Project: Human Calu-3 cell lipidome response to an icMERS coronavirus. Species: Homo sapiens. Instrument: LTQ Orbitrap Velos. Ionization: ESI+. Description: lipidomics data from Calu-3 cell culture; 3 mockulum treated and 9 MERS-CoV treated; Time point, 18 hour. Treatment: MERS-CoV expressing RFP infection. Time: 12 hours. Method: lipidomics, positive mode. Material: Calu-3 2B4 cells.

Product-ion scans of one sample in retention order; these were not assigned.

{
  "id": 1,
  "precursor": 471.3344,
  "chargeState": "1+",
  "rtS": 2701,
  "masses": [471.3340, 457.6852, 406.3688, 374.0156, 331.1788, 330.1752, 329.1720, 206.9785, 190.0197, 189.0150, 172.0088, 171.0053],
  "heights": [100.0, 1.4, 1.3, 1.3, 13.7, 42.2, 20.1, 1.6, 3.1, 3.4, 4.3, 7.7]
}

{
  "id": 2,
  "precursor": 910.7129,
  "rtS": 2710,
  "masses": [850.8478, 823.3195, 791.6207, 767.6078, 700.7407, 667.6757, 651.6475, 650.6404, 649.6546, 648.6083, 647.5311, 628.7744, 627.6384, 626.6616, 625.6550, 285.1134, 284.0169, 282.9651],
  "heights": [4.5, 5.7, 8.9, 5.8, 6.1, 4.8, 6.7, 100.0, 35.1, 33.0, 11.3, 7.1, 6.3, 7.0, 4.7, 9.4, 7.2, 20.1]
}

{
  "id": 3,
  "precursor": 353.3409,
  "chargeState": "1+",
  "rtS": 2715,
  "masses": [353.3391, 299.2940, 281.2836, 263.2736, 149.1323, 137.1322, 123.1166, 111.1166, 109.1010, 97.1009, 95.0852],
  "heights": [100.0, 87.4, 10.1, 2.9, 2.7, 3.4, 6.7, 6.6, 9.2, 9.8, 11.8]
}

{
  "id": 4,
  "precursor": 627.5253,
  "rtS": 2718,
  "masses": [609.6593, 569.5056, 345.2610, 341.2954, 340.2900, 339.3528, 314.3336, 271.3007, 270.1531, 269.3306],
  "heights": [6.9, 4.9, 3.6, 59.2, 100.0, 48.7, 14.0, 3.9, 6.2, 3.5]
}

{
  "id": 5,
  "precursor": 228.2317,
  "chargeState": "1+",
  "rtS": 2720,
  "masses": [210.2076, 193.1757, 186.1111, 174.1162, 170.0024, 169.0879, 168.0852, 165.1623, 151.0195, 144.1545, 129.0896, 128.0476, 125.1044, 97.0994],
  "heights": [100.0, 99.9, 32.6, 14.5, 17.8, 6.1, 59.1, 8.4, 32.0, 13.2, 11.9, 60.3, 32.7, 14.8]
}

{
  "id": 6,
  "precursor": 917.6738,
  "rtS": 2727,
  "masses": [471.3989, 470.3933, 469.3956],
  "heights": [51.9, 100.0, 46.7]
}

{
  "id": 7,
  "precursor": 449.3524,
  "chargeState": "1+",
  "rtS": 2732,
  "masses": [431.4897, 391.4414, 309.1756, 308.1766, 307.1711, 291.1393, 290.1538, 289.1418, 149.9729, 148.9675, 143.0626, 142.0229, 141.0034, 100.1361, 99.0333, 86.1223, 85.0458, 83.0155],
  "heights": [13.8, 4.6, 50.6, 41.3, 11.4, 79.4, 82.7, 37.1, 4.3, 5.2, 21.5, 79.3, 100.0, 15.1, 23.7, 13.6, 38.8, 3.5]
}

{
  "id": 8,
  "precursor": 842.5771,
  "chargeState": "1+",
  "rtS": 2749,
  "masses": [834.1409, 824.7957, 783.9183, 782.8198, 766.2023, 757.4919, 741.5754, 723.5917, 708.7211, 700.8027, 522.4557, 518.6140, 500.5381, 494.9348, 463.1530, 438.3003, 262.2472, 183.9871],
  "heights": [29.2, 68.3, 65.5, 77.6, 25.0, 31.1, 100.0, 33.4, 25.9, 36.6, 27.7, 55.0, 64.1, 28.6, 61.4, 32.8, 47.3, 47.4]
}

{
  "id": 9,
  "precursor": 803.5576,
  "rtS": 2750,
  "masses": [786.4826, 785.4866, 784.5147, 730.5535, 729.7585, 221.0868, 220.0884, 219.1004, 204.0701, 203.0546],
  "heights": [39.1, 10.0, 3.7, 7.9, 4.8, 18.2, 80.6, 100.0, 5.3, 6.1]
}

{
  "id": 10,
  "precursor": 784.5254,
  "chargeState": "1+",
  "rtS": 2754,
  "masses": [724.5434, 665.4705, 601.5034, 599.4954, 541.4706, 460.2550, 445.2315, 347.1801, 346.1758, 313.2735, 260.1647, 220.1772, 219.1744, 207.9989, 203.1429, 184.0732, 163.1114, 146.9816],
  "heights": [3.3, 5.0, 3.3, 4.0, 4.1, 3.3, 4.6, 4.7, 3.0, 6.6, 5.5, 12.9, 28.9, 3.6, 5.4, 100.0, 4.3, 3.4]
}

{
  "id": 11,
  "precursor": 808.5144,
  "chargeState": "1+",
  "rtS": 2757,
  "masses": [808.5148, 590.3478, 589.3447, 588.3413, 372.1796, 371.1769, 370.1739, 242.1599, 241.1567, 220.1779, 219.1746, 153.0108, 152.0069],
  "heights": [48.2, 9.8, 45.3, 19.0, 8.9, 72.2, 100.0, 24.3, 47.4, 32.5, 60.4, 7.0, 91.5]
}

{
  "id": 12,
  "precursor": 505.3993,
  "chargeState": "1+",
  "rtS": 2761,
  "masses": [496.6754, 488.4328, 487.4300, 470.3218, 447.9767, 445.3156, 429.0605, 416.9224, 400.1337, 361.6590, 335.3302, 283.1614, 277.8932, 275.0226, 226.0121, 183.1784, 175.0571, 154.9470],
  "heights": [8.7, 20.1, 100.0, 23.4, 19.8, 15.4, 3.7, 6.0, 5.6, 10.8, 6.7, 8.4, 5.5, 7.9, 9.7, 7.2, 4.1, 3.6]
}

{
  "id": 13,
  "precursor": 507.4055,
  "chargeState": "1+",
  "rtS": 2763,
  "masses": [489.4770, 465.0903, 432.4503, 431.8940, 390.4097, 364.8772, 346.8666, 345.4263, 262.1888, 243.0151, 240.8602, 228.9005, 153.9225, 121.1000, 110.0412, 106.0476, 93.0687, 93.0622],
  "heights": [100.0, 20.2, 14.6, 14.5, 24.5, 29.4, 30.4, 14.5, 13.5, 15.3, 13.7, 16.2, 14.3, 17.6, 14.0, 14.7, 13.4, 11.9]
}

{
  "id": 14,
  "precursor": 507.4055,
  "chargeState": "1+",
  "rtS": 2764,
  "masses": [490.5359, 489.4931, 477.4518, 471.4755, 461.6588, 450.1610, 447.3917, 409.3514, 137.1111],
  "heights": [26.3, 100.0, 3.1, 7.3, 6.5, 7.2, 7.7, 7.0, 3.6]
}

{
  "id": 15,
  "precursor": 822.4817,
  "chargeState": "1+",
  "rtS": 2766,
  "masses": [804.6839, 766.7330, 763.7574, 740.6233, 734.5994, 724.6688, 702.8306, 637.5938, 623.6392, 604.3701, 588.3665, 484.4020, 483.3141, 460.4045, 459.2517, 433.4356, 335.3447, 184.0322],
  "heights": [33.5, 39.5, 33.4, 14.4, 25.1, 39.7, 15.8, 14.2, 48.1, 100.0, 10.7, 29.8, 42.6, 55.1, 40.3, 14.3, 16.0, 16.0]
}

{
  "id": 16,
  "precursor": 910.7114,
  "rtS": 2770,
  "masses": [864.6746, 851.5027, 850.6379, 825.4680, 821.3781, 801.5409, 793.9072, 769.6699, 724.8212, 723.7018, 710.6113, 700.5003, 692.4445, 651.6058, 650.5903, 648.7822, 571.4264, 474.2463],
  "heights": [21.8, 21.9, 100.0, 26.2, 22.5, 23.4, 65.4, 24.8, 39.6, 28.1, 23.2, 28.9, 62.3, 51.4, 44.2, 32.2, 21.8, 52.4]
}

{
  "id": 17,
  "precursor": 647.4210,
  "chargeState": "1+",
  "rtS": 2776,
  "masses": [647.4221, 591.3593, 535.2971, 479.2344],
  "heights": [85.7, 100.0, 52.5, 6.4]
}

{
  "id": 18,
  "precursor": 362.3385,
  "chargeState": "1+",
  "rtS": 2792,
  "masses": [344.2427, 327.2493, 326.3746, 318.0625, 307.1407, 305.1818, 302.2221, 288.1057, 285.3412, 264.1868, 248.2905, 247.2557, 219.1330, 215.2013, 195.1397, 163.1843, 150.1187, 119.0644],
  "heights": [100.0, 37.3, 14.6, 24.8, 24.8, 10.7, 10.9, 13.1, 17.1, 13.2, 12.2, 16.2, 10.9, 15.3, 15.9, 9.5, 9.8, 13.0]
}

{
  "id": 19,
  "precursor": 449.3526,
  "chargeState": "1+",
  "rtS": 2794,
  "masses": [431.4116, 309.1928, 308.1914, 307.1665, 291.1387, 290.1491, 289.1448, 151.0219, 149.9902, 148.9641, 143.0444, 142.0526, 141.0587, 100.0345, 99.0324, 86.0329, 85.0521],
  "heights": [9.3, 24.2, 20.3, 7.8, 98.3, 100.0, 39.8, 3.4, 4.6, 6.3, 15.5, 61.4, 77.1, 11.1, 23.5, 13.0, 31.2]
}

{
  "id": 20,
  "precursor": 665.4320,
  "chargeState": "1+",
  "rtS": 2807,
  "masses": [647.5156, 609.4677, 591.4498, 541.6754],
  "heights": [100.0, 34.0, 11.9, 5.1]
}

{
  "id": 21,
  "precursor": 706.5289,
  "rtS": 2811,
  "masses": [185.9688, 184.9767, 183.9758],
  "heights": [10.5, 25.3, 100.0]
}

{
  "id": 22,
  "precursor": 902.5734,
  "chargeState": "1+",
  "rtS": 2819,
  "masses": [818.9485, 817.4966, 812.0469, 805.3177, 657.5696, 399.1907, 359.0399, 303.0662, 299.7092, 184.0743, 164.1566, 135.0189, 130.0143],
  "heights": [44.9, 100.0, 42.0, 36.5, 46.7, 47.1, 42.3, 46.3, 38.9, 61.7, 37.8, 35.1, 44.0]
}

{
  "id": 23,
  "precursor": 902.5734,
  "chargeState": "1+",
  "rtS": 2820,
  "masses": [885.6650, 884.8299, 860.5323, 843.6873, 842.0590, 828.6393, 820.7341, 817.6948, 817.0350, 782.6696, 718.0621, 689.9337, 590.2737, 470.4351, 469.4009, 456.4044, 455.5187, 403.6666],
  "heights": [30.6, 40.5, 12.4, 23.4, 11.7, 17.6, 30.1, 88.9, 19.7, 16.4, 12.6, 11.0, 24.1, 94.4, 100.0, 60.5, 89.6, 13.7]
}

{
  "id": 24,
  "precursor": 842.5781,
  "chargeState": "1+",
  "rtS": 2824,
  "masses": [824.8765, 824.0524, 807.6033, 783.6313, 768.5253, 765.5696, 757.4557, 754.6975, 741.6302, 739.4113, 700.7373, 657.8505, 643.7253, 578.5991, 491.5828, 487.3430, 485.3041, 463.4692],
  "heights": [19.3, 11.3, 13.6, 20.6, 89.4, 10.1, 8.8, 8.5, 100.0, 8.5, 9.3, 17.4, 10.8, 9.4, 8.9, 8.6, 8.5, 20.3]
}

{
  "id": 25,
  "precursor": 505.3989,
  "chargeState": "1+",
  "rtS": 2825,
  "masses": [497.5559, 489.4435, 488.4506, 487.4603, 469.5033, 447.4938, 445.5114, 431.3600, 428.5257, 417.9771, 407.3648, 380.4341, 359.3299, 357.0114, 276.1164, 209.0936, 181.1251, 164.9324],
  "heights": [3.8, 6.5, 37.3, 100.0, 22.2, 23.4, 31.3, 7.7, 4.5, 10.0, 11.1, 5.1, 15.1, 4.1, 5.6, 4.6, 6.4, 3.6]
}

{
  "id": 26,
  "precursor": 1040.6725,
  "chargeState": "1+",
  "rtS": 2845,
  "masses": [1023.3366, 1022.6827, 995.2308, 918.7318, 907.8381, 880.9078, 878.6870, 860.7523, 698.5463, 536.5601],
  "heights": [6.3, 100.0, 5.8, 3.0, 4.7, 6.8, 7.5, 27.9, 3.5, 21.4]
}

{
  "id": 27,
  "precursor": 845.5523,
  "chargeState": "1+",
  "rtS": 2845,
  "masses": [835.2602, 794.0684, 740.2833, 592.3148, 505.2324, 461.2625, 425.2680, 407.2556, 385.2734, 341.3051, 283.0192, 269.2252, 265.2730, 264.2686, 252.2670, 195.0028, 184.0733, 120.9660],
  "heights": [4.9, 5.5, 4.7, 6.2, 100.0, 45.6, 5.0, 81.1, 61.9, 82.1, 8.3, 5.6, 12.2, 21.5, 5.2, 12.8, 11.3, 38.6]
}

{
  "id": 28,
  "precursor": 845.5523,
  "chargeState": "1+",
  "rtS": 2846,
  "masses": [827.5771, 660.7230, 585.5859, 559.3857, 521.5889, 505.2488, 461.3439, 407.3759, 269.2092],
  "heights": [8.3, 4.3, 100.0, 6.7, 3.7, 67.7, 16.6, 7.1, 4.0]
}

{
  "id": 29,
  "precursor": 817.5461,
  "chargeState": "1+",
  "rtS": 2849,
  "masses": [817.5476, 800.7078, 799.6252, 758.5640, 757.6876, 744.5344, 743.8439, 688.5538, 687.8217, 632.4092, 576.3353, 526.2319, 519.9472, 470.2230, 219.1237, 203.0830, 184.0902],
  "heights": [9.8, 11.1, 10.3, 3.4, 5.2, 72.9, 11.9, 37.2, 5.0, 16.9, 18.5, 17.9, 3.4, 9.6, 100.0, 9.7, 4.2]
}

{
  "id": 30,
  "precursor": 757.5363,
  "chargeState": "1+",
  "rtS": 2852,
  "masses": [698.9654, 663.2073, 652.3856, 616.9997, 613.9032, 538.6277, 393.8307, 339.2892, 265.2523, 247.2433, 204.1098, 184.0732, 170.9390, 155.0104, 135.1158, 121.1004, 98.9837, 95.0854],
  "heights": [5.5, 5.5, 5.2, 5.1, 6.7, 4.9, 4.8, 100.0, 15.6, 7.2, 5.0, 41.9, 5.0, 60.2, 7.6, 5.4, 7.0, 6.1]
}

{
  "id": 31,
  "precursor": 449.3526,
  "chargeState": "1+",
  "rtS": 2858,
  "masses": [431.3983, 309.1609, 308.1727, 307.1204, 291.1167, 290.1221, 289.1930, 167.9799, 167.0179, 151.0381, 149.9204, 148.9587, 143.0717, 142.0565, 141.0416, 99.0739, 86.0456, 85.1152],
  "heights": [18.1, 41.2, 35.9, 8.6, 100.0, 89.9, 33.0, 7.8, 7.0, 7.6, 21.1, 26.2, 13.3, 64.1, 69.3, 22.2, 12.3, 25.0]
}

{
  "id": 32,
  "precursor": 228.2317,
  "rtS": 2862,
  "masses": [211.1317, 210.1877, 193.1727, 187.2231, 183.1554, 182.1249, 175.1130, 174.1352, 169.0328, 131.0964, 128.9261, 128.0852, 126.1554, 125.0112, 113.0526, 109.1240, 95.0762, 88.1078],
  "heights": [62.1, 100.0, 6.2, 16.3, 6.2, 16.0, 9.3, 16.0, 26.9, 11.8, 8.4, 23.5, 12.7, 8.5, 13.4, 6.9, 9.9, 20.3]
}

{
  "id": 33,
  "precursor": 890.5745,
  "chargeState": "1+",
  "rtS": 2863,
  "masses": [728.4541, 304.9988, 287.9936, 286.9901],
  "heights": [3.1, 3.4, 15.5, 100.0]
}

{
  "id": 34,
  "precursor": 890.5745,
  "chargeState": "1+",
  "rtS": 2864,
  "masses": [873.8707, 872.7166, 854.5170, 828.7647, 815.5340, 803.6388, 789.5634, 761.6430, 728.6047, 727.5067, 726.7260, 648.4174, 626.7020, 625.8011, 585.6864, 501.5752, 287.9369, 286.9654],
  "heights": [4.2, 20.4, 3.9, 4.0, 4.5, 8.1, 4.4, 3.6, 5.4, 3.6, 10.6, 8.4, 4.9, 4.1, 13.7, 3.7, 11.4, 100.0]
}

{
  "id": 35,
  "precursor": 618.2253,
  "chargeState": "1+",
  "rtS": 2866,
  "masses": [601.4890, 600.5899, 599.7267, 583.5249, 582.6210, 571.8388, 560.5923, 558.4674, 557.5286, 503.7021, 469.3693, 400.4048, 384.0897, 334.3539, 295.7479, 283.3506, 277.3067, 243.2540],
  "heights": [26.3, 100.0, 90.4, 35.0, 10.0, 8.0, 24.8, 11.1, 9.1, 7.5, 8.7, 8.9, 12.4, 12.6, 10.8, 15.0, 8.2, 7.5]
}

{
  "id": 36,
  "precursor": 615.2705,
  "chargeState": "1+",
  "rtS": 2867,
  "masses": [598.2972, 597.6339, 596.6607, 595.6592, 359.3538, 342.0299, 341.0636, 340.0455, 328.3015, 327.3116, 241.1400, 240.1885, 239.1988],
  "heights": [100.0, 28.7, 6.9, 3.2, 6.5, 16.3, 6.1, 6.5, 13.8, 22.2, 13.1, 16.6, 44.7]
}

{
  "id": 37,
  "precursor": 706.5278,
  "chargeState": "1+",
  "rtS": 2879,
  "masses": [688.6002, 185.9442, 184.9707, 183.9709],
  "heights": [7.4, 10.7, 27.9, 100.0]
}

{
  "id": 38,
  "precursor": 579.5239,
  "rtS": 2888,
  "masses": [561.4431, 505.5647, 323.3170, 322.2553, 321.3116, 267.3243, 266.2659, 265.2505, 248.2851, 247.2130, 241.1779, 240.2147, 239.2459, 165.2139, 149.0464, 137.0589, 135.0569, 123.0845],
  "heights": [20.4, 7.0, 12.0, 40.5, 31.3, 16.8, 100.0, 92.2, 30.6, 21.1, 9.6, 38.4, 45.0, 10.3, 8.3, 11.9, 12.4, 7.0]
}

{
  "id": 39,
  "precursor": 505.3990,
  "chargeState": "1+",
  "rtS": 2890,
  "masses": [497.3803, 496.4829, 493.8744, 488.4400, 487.5068, 457.4855, 451.5212, 447.4750, 445.5030, 433.4428, 418.2757, 417.4365, 359.4096, 307.3041, 305.3701, 304.1731, 289.3272, 250.2678],
  "heights": [17.7, 10.5, 4.2, 22.7, 100.0, 5.2, 4.2, 7.7, 13.0, 8.8, 4.5, 4.4, 4.0, 8.2, 4.4, 5.4, 4.3, 4.9]
}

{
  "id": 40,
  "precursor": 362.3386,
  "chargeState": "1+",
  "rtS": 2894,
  "masses": [345.3403, 344.3051, 321.3442, 312.6914, 306.1624, 305.3465, 278.3047, 274.1404, 272.3172, 271.2958, 267.2065, 263.3131, 243.1382, 207.1058, 204.1585, 140.1372, 122.0902, 110.9906],
  "heights": [29.2, 100.0, 10.3, 19.2, 57.4, 10.3, 10.1, 11.1, 11.1, 10.9, 9.8, 16.8, 15.0, 11.3, 11.9, 10.7, 11.0, 13.5]
}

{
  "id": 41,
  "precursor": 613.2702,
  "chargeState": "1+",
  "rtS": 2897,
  "masses": [596.1396, 594.6872, 340.0449, 327.3279, 308.2806, 307.3339, 270.3120, 269.2819, 239.2081, 203.1555],
  "heights": [100.0, 18.6, 18.8, 20.1, 6.3, 6.1, 7.1, 11.3, 37.3, 5.9]
}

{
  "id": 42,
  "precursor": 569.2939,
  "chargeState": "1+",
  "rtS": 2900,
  "masses": [457.1690, 401.1068, 345.0443],
  "heights": [100.0, 64.2, 15.3]
}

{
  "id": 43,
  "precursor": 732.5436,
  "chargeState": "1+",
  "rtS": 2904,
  "masses": [186.0470, 184.9980, 184.0125],
  "heights": [11.5, 31.6, 100.0]
}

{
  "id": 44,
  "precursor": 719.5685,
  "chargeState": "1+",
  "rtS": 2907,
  "masses": [701.6407, 183.9988],
  "heights": [20.5, 100.0]
}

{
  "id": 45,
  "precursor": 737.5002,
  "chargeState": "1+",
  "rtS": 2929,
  "masses": [719.7108, 718.8320, 680.5772, 679.6310, 678.6102, 677.7010, 674.6583, 647.8743, 639.7251, 625.6100, 596.6547, 554.6006, 552.6971, 497.7112, 483.5120, 482.5366, 379.3540, 183.9344],
  "heights": [40.3, 29.9, 9.5, 23.2, 16.9, 23.3, 12.5, 8.6, 16.3, 9.3, 58.3, 10.2, 32.1, 9.1, 49.6, 100.0, 10.7, 66.9]
}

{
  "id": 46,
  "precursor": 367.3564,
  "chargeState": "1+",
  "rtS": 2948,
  "masses": [367.3539, 313.3102, 295.2997, 275.2747, 153.1274, 151.1480, 149.1324, 139.1116, 137.1324, 135.1170, 125.1323, 123.1168, 121.1012, 111.1167, 109.1010, 103.0753, 97.1009, 95.0853],
  "heights": [64.0, 100.0, 8.1, 3.7, 4.7, 3.5, 3.6, 4.6, 6.9, 5.1, 4.1, 13.3, 3.9, 10.9, 21.9, 5.3, 16.1, 26.6]
}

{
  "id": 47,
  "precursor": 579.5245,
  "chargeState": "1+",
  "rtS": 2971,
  "masses": [561.5820, 504.6011, 323.3280, 322.2798, 321.2899, 267.2764, 266.2237, 265.2265, 248.2490, 247.2469, 240.1809, 239.1722, 237.1764, 151.0321, 149.0602, 137.0870, 134.9630, 123.0623],
  "heights": [11.6, 25.5, 10.4, 45.9, 30.5, 12.3, 100.0, 97.2, 23.2, 19.3, 40.0, 55.7, 9.3, 9.0, 13.0, 10.0, 14.4, 12.1]
}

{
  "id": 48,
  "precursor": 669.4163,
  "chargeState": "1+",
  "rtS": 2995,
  "masses": [652.4193, 651.6230, 650.3874, 632.6349, 613.2617, 611.4239, 584.0533, 507.6097, 506.6737, 490.5293, 489.4927, 488.5771, 363.3049, 282.3010, 265.1950, 264.1896, 251.2179, 250.1500],
  "heights": [7.0, 35.3, 8.8, 5.2, 6.9, 65.5, 5.4, 34.4, 20.0, 9.9, 100.0, 52.7, 6.0, 5.6, 12.1, 6.4, 29.7, 61.3]
}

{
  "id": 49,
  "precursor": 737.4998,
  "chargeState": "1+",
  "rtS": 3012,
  "masses": [719.5851, 693.7350, 679.6590, 678.5572, 639.6732, 185.0329, 184.0386],
  "heights": [11.6, 4.6, 21.9, 3.6, 88.2, 10.1, 100.0]
}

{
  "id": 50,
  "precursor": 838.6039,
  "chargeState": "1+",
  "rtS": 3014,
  "masses": [820.6774, 780.6664, 653.6337, 652.6246, 651.6376, 627.6104],
  "heights": [6.7, 10.2, 100.0, 16.4, 8.3, 30.6]
}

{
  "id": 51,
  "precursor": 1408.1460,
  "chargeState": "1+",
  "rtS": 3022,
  "masses": [888.6472, 887.6672, 886.7300, 718.6202, 717.6387, 705.5952, 704.6143, 703.6699, 686.6117],
  "heights": [15.7, 75.1, 54.5, 4.0, 3.7, 17.4, 100.0, 91.5, 3.3]
}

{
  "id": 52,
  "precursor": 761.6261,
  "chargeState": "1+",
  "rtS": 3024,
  "masses": [752.9136, 744.8090, 743.9039, 724.0859, 719.5986, 703.7565, 702.6902, 701.8781, 663.7197, 620.7449, 576.6011, 504.7982, 496.4981, 479.4164, 185.0668, 184.0216],
  "heights": [4.5, 4.3, 4.4, 3.4, 3.7, 12.2, 9.6, 3.7, 6.6, 4.1, 13.2, 4.0, 3.3, 3.9, 23.4, 100.0]
}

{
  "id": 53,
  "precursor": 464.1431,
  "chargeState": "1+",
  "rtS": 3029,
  "masses": [431.0866, 361.0262, 360.0321, 343.0152, 342.0191, 341.0168, 149.0453, 147.0647],
  "heights": [31.9, 65.0, 9.5, 100.0, 19.8, 15.6, 22.4, 7.2]
}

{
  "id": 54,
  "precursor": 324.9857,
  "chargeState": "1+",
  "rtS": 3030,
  "masses": [308.2089, 307.3250, 306.2454, 297.3161, 293.2607, 289.2730, 283.1718, 279.2482, 271.3284, 267.2366, 265.1880, 261.2048, 255.0238, 245.2505, 212.1754, 193.2174, 171.1430, 163.1416],
  "heights": [14.6, 100.0, 15.0, 4.7, 7.9, 19.2, 6.3, 6.6, 19.6, 9.6, 9.6, 8.1, 5.5, 5.0, 7.1, 7.1, 6.2, 5.8]
}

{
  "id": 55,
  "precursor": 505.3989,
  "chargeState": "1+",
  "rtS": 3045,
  "masses": [479.0174, 435.1411, 426.6797, 307.3596, 274.8703, 266.2819, 216.8361, 126.0129, 125.9931],
  "heights": [76.0, 84.0, 73.3, 64.8, 70.6, 100.0, 74.5, 61.3, 62.7]
}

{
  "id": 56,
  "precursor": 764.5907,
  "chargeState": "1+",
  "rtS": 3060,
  "masses": [706.6371, 666.6123, 623.6033, 579.6899, 578.6365, 184.1139],
  "heights": [100.0, 10.1, 29.4, 16.6, 4.1, 9.8]
}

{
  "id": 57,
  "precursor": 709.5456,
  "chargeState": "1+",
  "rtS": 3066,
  "masses": [186.0777, 185.0769, 184.0733],
  "heights": [21.9, 32.1, 100.0]
}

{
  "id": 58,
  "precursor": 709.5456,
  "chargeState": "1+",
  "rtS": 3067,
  "masses": [185.9656, 184.9524, 184.0033],
  "heights": [22.6, 36.1, 100.0]
}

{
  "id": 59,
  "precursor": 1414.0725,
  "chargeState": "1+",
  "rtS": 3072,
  "masses": [1354.1456, 890.7018, 889.6716, 721.6661, 720.6727, 708.6442, 707.6642, 706.7294],
  "heights": [4.0, 7.1, 4.4, 14.7, 12.4, 15.1, 100.0, 95.8]
}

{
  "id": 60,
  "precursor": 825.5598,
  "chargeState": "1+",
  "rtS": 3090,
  "masses": [807.6782, 487.3479, 459.3328, 389.4456, 367.3820, 361.3332, 339.3317],
  "heights": [11.4, 100.0, 96.5, 3.7, 7.4, 3.6, 7.4]
}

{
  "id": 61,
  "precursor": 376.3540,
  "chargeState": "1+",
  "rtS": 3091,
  "masses": [359.2446, 358.3386, 357.3302, 334.2939, 332.3750, 317.2382, 288.2567, 278.1866, 271.2002, 266.3185, 263.1279, 244.2358, 216.1974, 207.0036, 184.1207, 165.1731, 150.1039, 123.0815],
  "heights": [66.0, 100.0, 15.6, 35.0, 29.5, 9.3, 10.5, 22.4, 9.3, 14.0, 18.5, 9.1, 11.1, 13.4, 29.4, 17.9, 8.6, 13.8]
}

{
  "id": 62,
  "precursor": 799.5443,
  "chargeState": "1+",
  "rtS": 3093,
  "masses": [781.6357, 487.3381, 461.3250, 459.3348, 443.3553, 433.3033],
  "heights": [18.7, 6.7, 100.0, 86.2, 3.8, 5.8]
}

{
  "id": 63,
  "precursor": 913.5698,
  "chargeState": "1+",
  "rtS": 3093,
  "masses": [653.5403, 652.5350, 631.5569, 630.5536, 285.0231, 284.0222, 283.0188, 265.0080],
  "heights": [3.5, 4.6, 7.5, 12.0, 7.9, 21.5, 100.0, 3.3]
}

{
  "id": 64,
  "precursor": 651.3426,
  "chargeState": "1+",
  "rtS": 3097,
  "masses": [634.2097, 322.0201, 295.2921, 277.2722],
  "heights": [100.0, 45.1, 89.0, 10.4]
}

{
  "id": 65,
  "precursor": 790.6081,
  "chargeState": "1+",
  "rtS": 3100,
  "masses": [772.8241, 732.6796, 731.7599, 730.6285, 692.6009, 649.6353, 605.6796, 604.6627, 184.0204],
  "heights": [5.9, 100.0, 7.2, 5.6, 4.8, 30.4, 30.8, 4.3, 17.4]
}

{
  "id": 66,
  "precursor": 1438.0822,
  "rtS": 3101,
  "masses": [1379.0560, 915.6704, 889.6102, 746.6395, 732.6251, 720.6405, 706.6017],
  "heights": [5.2, 7.0, 5.3, 14.1, 100.0, 12.5, 90.5]
}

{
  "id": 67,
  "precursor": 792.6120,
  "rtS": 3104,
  "masses": [733.4776, 651.5237, 609.4845, 587.5020, 186.0773, 185.0769, 184.0732, 146.9817],
  "heights": [14.9, 4.8, 33.1, 9.2, 3.6, 9.8, 100.0, 17.8]
}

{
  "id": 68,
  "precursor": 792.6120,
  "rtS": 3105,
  "masses": [774.7340, 734.6644, 733.6265, 733.0023, 651.7471, 609.6700, 607.7443, 184.0677],
  "heights": [5.2, 100.0, 76.1, 4.2, 13.7, 10.9, 3.8, 8.8]
}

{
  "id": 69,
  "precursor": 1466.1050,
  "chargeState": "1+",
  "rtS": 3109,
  "masses": [1406.1793, 916.7626, 915.6873, 748.6372, 747.6794, 746.6475, 734.6456, 733.6584, 732.6588],
  "heights": [3.3, 5.9, 4.5, 3.7, 12.6, 11.5, 26.4, 100.0, 86.1]
}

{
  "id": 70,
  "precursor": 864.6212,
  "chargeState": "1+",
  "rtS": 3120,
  "masses": [806.6129, 702.5552, 679.6770, 540.5717, 522.5127],
  "heights": [10.0, 9.8, 4.1, 100.0, 10.4]
}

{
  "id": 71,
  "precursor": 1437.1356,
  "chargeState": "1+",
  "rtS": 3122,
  "masses": [916.7632, 915.7098, 746.6423, 732.6346, 719.7949, 705.6891, 704.7919],
  "heights": [4.4, 87.2, 9.0, 100.0, 3.1, 58.2, 4.1]
}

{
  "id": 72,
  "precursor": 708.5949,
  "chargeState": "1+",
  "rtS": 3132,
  "masses": [186.0776, 185.0769, 184.0733],
  "heights": [23.3, 31.2, 100.0]
}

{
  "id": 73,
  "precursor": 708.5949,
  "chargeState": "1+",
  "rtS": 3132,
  "masses": [185.9871, 184.9781, 183.9696],
  "heights": [18.0, 34.2, 100.0]
}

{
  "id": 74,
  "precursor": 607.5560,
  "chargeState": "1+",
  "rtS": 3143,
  "masses": [533.5929, 532.6290, 323.2978, 322.2959, 321.3016, 269.3336, 268.2383, 267.2451, 266.2323, 265.2369, 249.2267, 248.2150, 247.2927, 165.1006, 151.1448, 149.0504, 137.0598, 134.9961],
  "heights": [13.0, 27.8, 9.9, 32.6, 24.8, 7.1, 38.4, 53.9, 100.0, 94.6, 8.8, 23.3, 20.1, 7.6, 10.3, 9.1, 9.0, 9.4]
}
